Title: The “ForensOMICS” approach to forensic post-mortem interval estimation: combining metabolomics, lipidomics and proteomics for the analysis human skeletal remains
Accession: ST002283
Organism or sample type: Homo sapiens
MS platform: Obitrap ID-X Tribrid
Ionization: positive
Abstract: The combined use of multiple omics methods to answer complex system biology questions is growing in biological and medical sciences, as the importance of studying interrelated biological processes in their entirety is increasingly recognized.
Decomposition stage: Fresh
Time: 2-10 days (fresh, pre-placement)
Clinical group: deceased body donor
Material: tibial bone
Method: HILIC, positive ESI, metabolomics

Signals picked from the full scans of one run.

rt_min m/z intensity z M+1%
6.86 454.786 6.3e4 - -
6.86 408.789 4.5e4 - -
6.86 572.932 4.1e4 - -
6.86 554.393 3.5e4 - -
6.86 430.264 3.2e4 - -
6.87 154.108 8.6e4 - -
6.87 173.458 5.8e4 - -
6.88 495.795 4.6e4 - -
6.89 470.811 2.2e5 - -
6.89 469.799 1.9e5 - -
6.89 139.987 1.4e5 - -
6.89 161.969 7.1e4 - -
6.89 510.825 6.8e4 - -
6.89 488.821 5.8e4 - -
6.89 214.154 5.6e4 - -
6.89 145.954 4.4e4 - -
6.89 490.818 3.8e4 - -
6.90 184.985 2.6e5 - -
6.90 570.711 2.5e5 1 16
6.90 410.787 1.6e5 - -
6.90 127.072 1.2e5 - -
6.90 427.814 1.1e5 - -
6.90 143.959 1.0e5 - -
6.90 428.798 1.0e5 - -
6.90 487.810 8.4e4 - -
6.90 587.737 7.1e4 - -
6.90 141.983 6.7e4 - -
6.90 687.638 6.6e4 - -
6.90 142.991 4.6e4 - -
6.90 468.815 4.5e4 - -
6.90 430.793 4.4e4 - -
6.90 451.814 4.2e4 - -
6.90 429.809 3.5e4 - -
6.91 186.980 1.0e5 - -
6.91 140.995 8.9e4 - -
6.91 412.783 4.7e4 - -
6.92 213.134 5.8e4 - -
6.93 254.186 3.5e4 - -
6.94 157.108 5.8e4 - -
6.94 936.570 3.9e4 - -
6.94 269.210 3.6e4 - -
6.94 125.107 3.5e4 - -
6.94 279.158 3.5e4 - -
6.94 228.232 3.1e4 - -
6.94 175.096 3.1e4 - -
6.96 588.722 5.5e4 - -
6.96 321.894 3.2e4 - -
6.96 354.285 3.1e4 - -
6.98 288.166 6.4e4 - -
6.99 203.102 3.6e4 - -
7.01 112.050 5.7e4 - -
7.01 177.065 4.5e4 - -
7.01 688.933 4.3e4 - -
7.01 333.299 3.8e4 - -
7.01 637.114 3.4e4 - -
7.01 864.535 3.2e4 - -
7.01 427.378 3.2e4 - -
7.01 866.097 3.2e4 - -
7.01 908.064 3.1e4 - -
7.03 132.113 9.6e4 - -
7.03 146.117 4.3e4 - -
7.05 178.143 1.7e5 - -
7.05 638.699 7.4e4 - -
7.05 144.076 5.4e4 - -
7.05 568.715 5.3e4 - -
7.06 330.165 2.0e5 - -
7.06 173.458 1.4e5 - -
7.06 112.087 4.2e4 - -
7.06 352.147 4.1e4 - -
7.06 103.955 3.9e4 - -
7.06 239.186 3.6e4 - -
7.06 651.454 3.5e4 - -
7.06 240.152 3.4e4 - -
7.06 936.569 3.1e4 - -
7.08 124.087 9.4e4 - -
7.08 299.889 4.7e4 - -
7.08 280.867 4.6e4 - -
7.08 312.155 4.0e4 - -
7.08 445.288 3.8e4 2 61
7.08 304.885 3.7e4 - -
7.10 244.201 1.3e5 - -
7.13 144.982 2.7e5 - -
7.13 138.055 6.7e4 - -
7.13 200.972 6.6e4 - -
7.13 226.154 5.9e4 - -
7.13 636.779 4.2e4 - -
7.13 128.950 4.1e4 - -
7.13 217.154 4.0e4 - -
7.13 524.707 3.9e4 - -
7.13 129.102 3.8e4 - -
7.13 420.405 3.6e4 - -
7.13 245.205 3.1e4 - -
7.14 127.086 5.8e4 - -
7.15 165.982 4.7e4 - -
7.16 223.988 6.8e4 - -
7.16 134.117 3.7e4 - -
7.16 186.956 3.6e4 - -
7.16 506.391 3.6e4 - -
7.16 636.703 3.1e4 - -
7.21 173.139 4.5e4 - -
